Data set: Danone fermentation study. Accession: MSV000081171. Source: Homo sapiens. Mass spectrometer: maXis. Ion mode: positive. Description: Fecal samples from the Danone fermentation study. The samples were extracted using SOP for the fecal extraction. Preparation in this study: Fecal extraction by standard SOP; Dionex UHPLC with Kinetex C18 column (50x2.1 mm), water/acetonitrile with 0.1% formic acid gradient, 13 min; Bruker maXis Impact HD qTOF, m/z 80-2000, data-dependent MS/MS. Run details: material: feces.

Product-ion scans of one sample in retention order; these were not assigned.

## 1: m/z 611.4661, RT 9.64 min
minor (below 10%):
87.0415 117.0887 121.0601 157.1127 159.0790 166.1324 186.1236 195.1496 228.8449 262.2503 279.1953 282.2757 329.2114 333.2038 389.2555 563.3662
intermediate (10-40%):
175.1306 327.1967 609.4121 609.4943
dominant (above 40% of base peak):
299.1645 611.4679

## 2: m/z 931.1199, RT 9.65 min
minor (below 10%):
99.0817 117.0902 448.2939 505.3322 563.3776 621.4152 679.4575 737.5032 792.5966 795.5419 853.5748 907.6155 908.1183 909.6222 911.6365 927.6494 929.5941
intermediate (10-40%):
87.0430 928.1451 928.6479 929.1605
dominant (above 40% of base peak):
931.1218

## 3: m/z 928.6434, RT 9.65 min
minor (below 10%):
81.0312 563.3834 564.3741 796.5435 878.6071
intermediate (10-40%):
87.0442 117.0886 203.1250 447.2917 505.3320 621.4125 679.4565 737.4988 795.5403 853.5878 907.6080 908.1256 909.5963 925.6534 926.1671 926.6764
dominant (above 40% of base peak):
928.6450

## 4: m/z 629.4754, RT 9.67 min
minor (below 10%):
345.2005 627.4526 627.5043
intermediate (10-40%):
318.1780 626.5052
dominant (above 40% of base peak):
317.1716 629.4743

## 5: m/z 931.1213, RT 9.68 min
minor (below 10%):
81.0329 87.0438 117.0897 157.1218 233.1789 287.1859 313.1981 505.3366 563.3789 679.4636 795.5545 878.6008 907.6229 908.1208 908.6191 909.1165 927.6490 928.5027
intermediate (10-40%):
928.1408 928.6464 929.1576
dominant (above 40% of base peak):
931.1248

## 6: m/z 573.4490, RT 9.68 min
minor (below 10%):
121.1053 227.1960 234.1201 261.1490 263.1587 266.2787 284.2971 285.1805 291.1906 318.2131 535.5260 552.5414 553.5386 571.3871 571.5440
intermediate (10-40%):
233.1179 570.4572 570.5491 571.4509
dominant (above 40% of base peak):
317.2105 573.4479

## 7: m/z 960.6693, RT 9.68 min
minor (below 10%):
81.0307 117.0891 175.1343 186.1276 345.2099 505.2953 505.3372 563.3770 679.4684 737.5037 792.6019 793.6078 795.5294 796.5554 956.6466 956.7068 957.1880 957.6793 958.5937
intermediate (10-40%):
958.1965 958.6932
dominant (above 40% of base peak):
960.6688

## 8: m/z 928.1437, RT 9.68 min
minor (below 10%):
99.0815 155.0695 341.1967 357.1945 475.2872 591.3747 707.4478 737.4869 844.5847 853.5881 879.0952 884.5885 924.6406
intermediate (10-40%):
203.1334 261.1657 907.6187 908.1232 908.6279 925.6582 926.1609
dominant (above 40% of base peak):
87.0434 928.1424

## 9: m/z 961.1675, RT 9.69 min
minor (below 10%):
87.0438 115.0740 117.0905 175.1321 233.1764 505.3285 563.3687 621.4105 679.4636 737.5036 792.5934 794.5139 795.5494 853.5921 957.1711 957.6918 958.3268 959.1876
intermediate (10-40%):
958.1882 958.6913 959.6639
dominant (above 40% of base peak):
961.1678

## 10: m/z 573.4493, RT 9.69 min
minor (below 10%):
133.0967 227.2033 234.1214 235.1311 259.1234 259.1611 261.1484 263.1658 284.2943 285.2998 286.1775 287.1613 291.1893 318.2110 552.5317 570.5601 571.4508 571.5510
intermediate (10-40%):
233.1164 317.2079 570.4553
dominant (above 40% of base peak):
573.4484

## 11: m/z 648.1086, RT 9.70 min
minor (below 10%):
101.0723 117.0906 157.1229 186.1218 233.1779 267.1736 273.1841 325.2135 338.1053 361.2379 389.2479 467.3056 505.3338 563.3679 608.4178 609.4229 645.4642 646.4448
intermediate (10-40%):
337.1028 645.5061 646.5050
dominant (above 40% of base peak):
648.1063

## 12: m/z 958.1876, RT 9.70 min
minor (below 10%):
87.0445 186.1263 619.3976 796.5542 854.5932 956.6621
intermediate (10-40%):
99.0803 115.0771 117.0902 175.1327 447.2893 563.3699 621.4143 737.5081 792.5905 795.5354 853.5881 911.6201 954.7072 955.6981 956.1927
dominant (above 40% of base peak):
958.1881

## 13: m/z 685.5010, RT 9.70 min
minor (below 10%):
404.2511 586.4363
intermediate (10-40%):
101.0700 402.2343 403.2443 683.5151
dominant (above 40% of base peak):
401.2291 685.4993

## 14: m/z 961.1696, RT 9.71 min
minor (below 10%):
99.0784 117.0909 175.1325 389.2492 447.2943 505.3389 506.3403 563.3788 622.4251 679.4666 737.5139 792.5959 795.5528 853.5792 957.1779 957.6971 959.5294
intermediate (10-40%):
958.1875 958.6888 959.1888 959.6641
dominant (above 40% of base peak):
961.1687

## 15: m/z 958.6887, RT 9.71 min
minor (below 10%):
115.0760 447.2906
intermediate (10-40%):
117.0939 157.1242 175.1324 389.2540 505.3338 563.3741 621.4190 622.4215 679.4591 680.4605 737.5016 738.5121 795.5427 853.5774 911.6276 912.6366 955.7087 956.7098 957.1775
dominant (above 40% of base peak):
958.6884

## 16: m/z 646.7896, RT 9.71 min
intermediate (10-40%):
99.0783 157.1259 186.1248 215.1425 244.1647 247.8304 267.1719 306.2055 331.2318 389.2486 409.2761 438.2925 447.2878 506.3403 608.4241 646.7895
dominant (above 40% of base peak):
101.0712 233.1750 305.8753 337.1037 643.4838 644.4993

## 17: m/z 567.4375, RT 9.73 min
minor (below 10%):
211.1297 282.2816 283.2818 284.1721 307.2604 310.3109 311.3150 327.3369 328.3434 565.5678
intermediate (10-40%):
283.1680
dominant (above 40% of base peak):
567.4391

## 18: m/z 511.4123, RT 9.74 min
minor (below 10%):
228.1431 254.2527 282.2795 283.2645 508.5782 509.5018 509.5760
intermediate (10-40%):
227.1405
dominant (above 40% of base peak):
511.4126

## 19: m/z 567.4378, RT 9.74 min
minor (below 10%):
193.1242 211.1345 251.2717 261.1903 281.2823 282.2813 283.2812 299.3039 307.2627 310.3104 311.2029 326.2680 327.2709 327.3414 470.9378 511.4124 552.5305 565.5215 565.5648
intermediate (10-40%):
283.1650 284.1701
dominant (above 40% of base peak):
567.4390

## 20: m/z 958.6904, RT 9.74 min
minor (below 10%):
87.0450 115.0733 233.1785 389.2505 622.4189 796.5475 911.6337 955.6916 956.2123 956.7177 957.1894
intermediate (10-40%):
117.0905 175.1330 447.2931 505.3397 563.3746 621.4160 679.4667 737.5015 795.5425 853.5847
dominant (above 40% of base peak):
958.6918

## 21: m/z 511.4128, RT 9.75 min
minor (below 10%):
226.2210 228.1413 254.2459 282.2794 307.2602 508.5772 509.5107 509.5876
intermediate (10-40%):
227.1409
dominant (above 40% of base peak):
511.4132

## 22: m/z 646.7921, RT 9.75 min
dominant (above 40% of base peak):
81.0305 99.0797 101.0709 117.0920 157.1211 175.1346 186.1232 244.1652 247.8287 267.1756 302.2100 337.1039 359.2186 361.2363 389.2572 409.2674 438.2917 467.3107 505.3357 563.3809 621.4197 643.4888

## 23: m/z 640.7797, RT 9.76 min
intermediate (10-40%):
99.0796 186.1255 215.1447 233.1765 244.1652 267.1801 273.1890 302.2136 380.2448 389.2574 438.7892 447.2942 467.8142 505.3382 563.3770 621.4232 638.0892
dominant (above 40% of base peak):
117.0908 247.8303 359.2172 409.2645 438.2906

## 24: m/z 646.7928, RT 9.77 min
intermediate (10-40%):
99.0810 215.1455 361.2368 447.2868
dominant (above 40% of base peak):
81.0311 117.0912 186.1251 233.1752 247.8307 267.1778 302.2092 305.8796 306.2117 337.1075 359.2200 409.2718 505.3351 563.3760 621.4189 643.4896 644.4987 646.7887

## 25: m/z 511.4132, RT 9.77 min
minor (below 10%):
149.0945 157.1173 171.1182 178.0265 228.1448 254.2280 256.3145 282.2817 283.1740 284.1827 309.2372 375.2421 449.4126 460.4653 508.3621 508.5729 509.2297 509.3722 509.5081 509.5852
intermediate (10-40%):
227.1395
dominant (above 40% of base peak):
511.4133

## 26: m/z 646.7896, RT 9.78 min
intermediate (10-40%):
244.1671 317.1738 363.9169
dominant (above 40% of base peak):
99.0810 117.0908 175.1360 215.1448 247.8303 248.1694 267.1779 286.8618 305.8741 325.2234 389.2537 438.2856 447.2946 467.3091 505.3351 563.3760 621.4260 643.4956 644.4911

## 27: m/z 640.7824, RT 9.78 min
intermediate (10-40%):
186.1240 244.1625 273.1840 302.2079 496.3387 622.4216 638.0863
dominant (above 40% of base peak):
99.0806 117.0934 175.1350 215.1507 247.8293 267.1712 317.1755 359.2183 380.2464 389.2521 409.2653 438.2895 447.2928 505.3409 638.4282

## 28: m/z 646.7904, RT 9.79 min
intermediate (10-40%):
186.1250 286.8574 302.2074 305.8701 331.2232 380.2481 438.2887 644.4915
dominant (above 40% of base peak):
81.0316 99.0799 117.0900 215.1455 247.8302 248.1640 267.1779 337.1069 447.2944 505.3332 563.3754 621.4171 643.4823 646.7948

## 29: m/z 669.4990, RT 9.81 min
minor (below 10%):
101.0690 389.2358 413.2679 417.2592 648.4406 666.7853 667.1319 667.3896 667.7979
intermediate (10-40%):
386.2382 667.4549
dominant (above 40% of base peak):
385.2343 669.5055

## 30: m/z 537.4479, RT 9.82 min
minor (below 10%):
87.0449 105.0681 143.0827 175.0732 193.1214 215.0951 240.1280 241.1991 278.9639 281.2980 282.2780 283.2803 299.3089 304.8919 337.1057 406.6740 491.3113 492.0541 520.5153 534.4305 535.2983
dominant (above 40% of base peak):
537.4466

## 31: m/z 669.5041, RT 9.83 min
minor (below 10%):
223.2123 278.2497 359.2339 363.2543 365.1353 383.2235 387.2436 389.2324 411.2791 416.2669 602.5887 648.7885 666.5027 666.7746 667.1158
intermediate (10-40%):
386.2436 417.2632 667.4448 667.4985 667.7908
dominant (above 40% of base peak):
385.2369 669.5057

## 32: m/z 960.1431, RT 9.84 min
minor (below 10%):
117.0904 175.1326 447.2936 505.3378 563.3825 621.4120 679.4622 680.4654 738.4999 795.5420 796.5396 853.5914 911.6332 936.6295 937.1403 937.6354
intermediate (10-40%):
87.0441 737.4994 957.1656 957.6663
dominant (above 40% of base peak):
958.1855 960.1425

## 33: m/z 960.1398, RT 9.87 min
minor (below 10%):
87.0437 99.0797 117.0883 175.1310 447.2940 505.3350 563.3744 621.4244 679.4620 737.5064 738.5119 795.5436 853.5911 911.6335 936.6357 937.1363 937.6379 938.1407
intermediate (10-40%):
957.1602 957.6672 958.1849
dominant (above 40% of base peak):
960.1403

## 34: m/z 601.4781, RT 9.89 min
minor (below 10%):
133.0869 149.0990 149.1298 160.9817 203.1454 241.9392 319.1817 320.1998 334.2201 343.1686 371.1988 553.4704 599.2953 599.3906
intermediate (10-40%):
262.1494 333.1969 344.2309 598.4604
dominant (above 40% of base peak):
261.1441 343.2252 599.4648 601.4794

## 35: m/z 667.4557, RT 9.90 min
minor (below 10%):
81.0292 117.0895 133.1045 175.1376 186.1215 227.1404 273.1617 305.8722 383.2113 385.2211 387.2458 409.7751 421.9746 499.3710 505.3323 621.4237 664.4519 665.1266 665.5135 665.8210
intermediate (10-40%):
215.1454
dominant (above 40% of base peak):
667.4561

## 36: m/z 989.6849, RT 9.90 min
minor (below 10%):
175.1326 291.2146 448.2915 561.3594 563.3877 564.3776 621.4250 727.0928 737.5189 738.5104 795.5435 853.5863 854.5912 984.2766 985.6588 986.2089 986.2356 986.6655 986.7613
intermediate (10-40%):
987.1974 987.7008
dominant (above 40% of base peak):
989.6870

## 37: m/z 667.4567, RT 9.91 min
minor (below 10%):
87.0444 99.0795 117.0910 175.1329 186.1272 247.8247 267.1732 273.1881 285.8474 305.8743 325.2114 496.3237 499.3680 511.4120 553.4229 621.4114 660.4625 664.4838 665.4653 665.5215 665.7991
dominant (above 40% of base peak):
667.4544

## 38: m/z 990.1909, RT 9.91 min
minor (below 10%):
87.0438 233.1777 271.1497 447.2981 505.3372 619.4060 621.4197 622.4304 793.5291 795.5409 911.6176 969.6714 986.1974 986.6335 986.6948 988.1400 988.5815
intermediate (10-40%):
987.2024 987.7090 988.2129 988.6819
dominant (above 40% of base peak):
990.1918

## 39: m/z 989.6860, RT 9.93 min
minor (below 10%):
117.0891 313.2016 389.2505 447.2982 503.3152 563.3724 621.4218 679.4609 737.4996 738.5056 793.5123 853.5891 854.5860 911.6222 966.2101 969.6755 986.1900 986.6900 987.6384
intermediate (10-40%):
987.2100 987.7145
dominant (above 40% of base peak):
989.6871

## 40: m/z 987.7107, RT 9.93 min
minor (below 10%):
159.1406 985.2177
intermediate (10-40%):
117.0912 233.1740 445.2817 447.2875 505.3392 563.3788 621.4279 679.4754 680.4461 737.4921 795.5427 796.5417 854.5767 911.6189 912.6183 984.6845 984.7407 985.7210 986.1752
dominant (above 40% of base peak):
987.7059

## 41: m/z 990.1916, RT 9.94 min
minor (below 10%):
81.0301 117.0926 157.1072 447.2896 505.3302 563.3743 621.4172 679.4595 680.4614 737.5088 796.5370 853.5960 911.6236 986.2012 986.6379 986.6959 987.2100 987.7101 988.2205 988.5309
intermediate (10-40%):
988.6790
dominant (above 40% of base peak):
990.1888

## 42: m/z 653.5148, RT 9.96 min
minor (below 10%):
87.0453 108.0870 117.0894 159.1205 233.1086 233.1756 327.1880 331.2111 339.1070 343.1829 345.2284 372.1682 401.2565 563.3871 650.4596
intermediate (10-40%):
115.0747 338.1082 369.2422 370.2458 651.5142
dominant (above 40% of base peak):
337.1043 653.5164

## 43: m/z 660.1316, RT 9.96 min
intermediate (10-40%):
273.1839 438.7924 503.3247
dominant (above 40% of base peak):
99.0816 117.0893 175.1367 247.8321 267.1777 345.2415 379.2553 380.2476 389.2527 438.2954 447.3006 505.3333 563.3779 657.4531 657.4998 657.5482 657.7805 658.1053 658.5098

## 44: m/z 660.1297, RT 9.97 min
intermediate (10-40%):
166.1297 233.1723 255.1607 267.1795 273.1900 305.8725 361.2417 389.2506 447.2915 487.3370 496.3369 563.3827 621.4149 657.7840 658.5234
dominant (above 40% of base peak):
99.0801 117.0900 380.2422 409.2701 438.2871 657.4429 657.5004

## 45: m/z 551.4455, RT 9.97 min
minor (below 10%):
117.0900 142.9360 144.0781 147.1216 173.1364 189.1663 191.8845 203.0819 227.1500 247.9315 296.2137 296.3437 298.3536 311.1407 338.1043 365.1572 387.1289 531.3080 548.3458 549.4809
intermediate (10-40%):
295.2060
dominant (above 40% of base peak):
551.4512

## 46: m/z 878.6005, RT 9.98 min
minor (below 10%):
157.1281 160.9332 177.1219 281.2824 349.2318 445.3508 548.4106 597.4195 598.4198 599.4141 807.6373 852.6091 855.5943 856.5832 876.7027
intermediate (10-40%):
595.3917 874.6108 875.6284 875.6765 876.1180 876.6123
dominant (above 40% of base peak):
878.6010

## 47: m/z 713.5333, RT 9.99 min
minor (below 10%):
403.2446 710.5459 710.8146 711.1425
intermediate (10-40%):
402.2352 711.5457
dominant (above 40% of base peak):
401.2303 713.5336

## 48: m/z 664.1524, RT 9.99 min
dominant (above 40% of base peak):
81.0321 87.0442 99.0798 117.0914 175.1349 186.1255 247.8300 267.1787 305.8698 371.2436 380.2465 389.2511 409.2701 438.2905 447.2956 467.3173 496.8323 505.3332 525.3532 563.3758 621.4266 661.5042

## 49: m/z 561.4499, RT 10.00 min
minor (below 10%):
177.1305 250.1441 264.2630 282.2738 337.1181 515.3142 559.4634
intermediate (10-40%):
559.3768 559.5145
dominant (above 40% of base peak):
249.1441 561.4496

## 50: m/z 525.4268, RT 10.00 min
minor (below 10%):
89.0606 107.0520 159.1186 160.9413 175.0979 190.9030 205.1142 227.1434 228.1367 264.0133 299.1584 300.3568 321.2771 324.0195 412.0796 455.3529 478.2686 523.0261 523.4134
intermediate (10-40%):
523.6030
dominant (above 40% of base peak):
522.5984 525.4262

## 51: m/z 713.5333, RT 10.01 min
minor (below 10%):
133.0466 195.1076 195.1390 251.1002 282.1953 383.2445 399.2161 403.2483 415.2457 429.2266 429.3006 433.2641 434.2780 561.3619 604.4710 710.5652
intermediate (10-40%):
402.2321 429.2587 710.8198 711.5197
dominant (above 40% of base peak):
401.2299 713.5308

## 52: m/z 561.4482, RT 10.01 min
minor (below 10%):
217.1228 250.1476 282.2819
intermediate (10-40%):
559.3783 559.5183
dominant (above 40% of base peak):
249.1454 561.4494

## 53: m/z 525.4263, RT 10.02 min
minor (below 10%):
85.1001 119.9568 145.1061 190.9029 203.1288 214.9518 227.1398 233.0526 233.0858 268.2552 284.2979 299.3068 355.1645 399.1831 438.3150 488.3702 501.3250 522.2181 523.4764
intermediate (10-40%):
523.6036
dominant (above 40% of base peak):
522.5936 525.4320

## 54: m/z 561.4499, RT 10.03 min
minor (below 10%):
250.1520
intermediate (10-40%):
559.3820 559.5168
dominant (above 40% of base peak):
249.1469 561.4496

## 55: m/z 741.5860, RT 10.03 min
minor (below 10%):
101.0640 255.2340 256.2353 285.1487 337.1071 385.2156 403.2450 453.2978 481.2552 485.3398 736.5673 737.5173 737.5565 738.4872 738.5303 738.7643 739.0179 739.8218 740.0352
intermediate (10-40%):
738.5826 739.5637
dominant (above 40% of base peak):
741.5851

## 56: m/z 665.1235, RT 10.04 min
intermediate (10-40%):
81.0299 175.1349 233.1740 325.2231 371.2460 380.2479 389.2506 525.3525 563.3728 662.5064 663.4748
dominant (above 40% of base peak):
117.0904 186.1235 215.1428 244.1670 247.8314 267.1783 305.8722 438.2921 447.2952 505.3363 621.4135

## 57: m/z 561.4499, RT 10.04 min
intermediate (10-40%):
250.1528 559.5169
dominant (above 40% of base peak):
249.1482 559.3830 561.4491

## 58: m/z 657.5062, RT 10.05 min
intermediate (10-40%):
81.0314 117.0911 157.1206 175.1325 186.1252 233.1760 247.8325 248.1648 267.1785 273.2042 318.1749 343.2261 380.7475 389.2499 401.2688 438.2908 447.2913 496.3385 654.5327 655.5120
dominant (above 40% of base peak):
317.1741 657.5096

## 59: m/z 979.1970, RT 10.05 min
intermediate (10-40%):
99.0828 203.1308 563.3890 622.4295
dominant (above 40% of base peak):
87.0421 115.0748 117.0918 157.1223 175.1342 215.1454 233.1748 273.1937 360.2502 389.2634 505.3438 621.4234 679.4493 737.5098 795.5474 853.5894 911.6245 975.7261

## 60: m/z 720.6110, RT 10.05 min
minor (below 10%):
125.1235 127.0735 249.1428 262.2043 282.1463 497.2711 609.3956 668.4724 668.7606 717.5934 718.4375 718.5134 718.5777
intermediate (10-40%):
87.0448 413.2622 648.5504 667.1131 667.8007 668.1223 717.5284
dominant (above 40% of base peak):
667.4508 720.6111
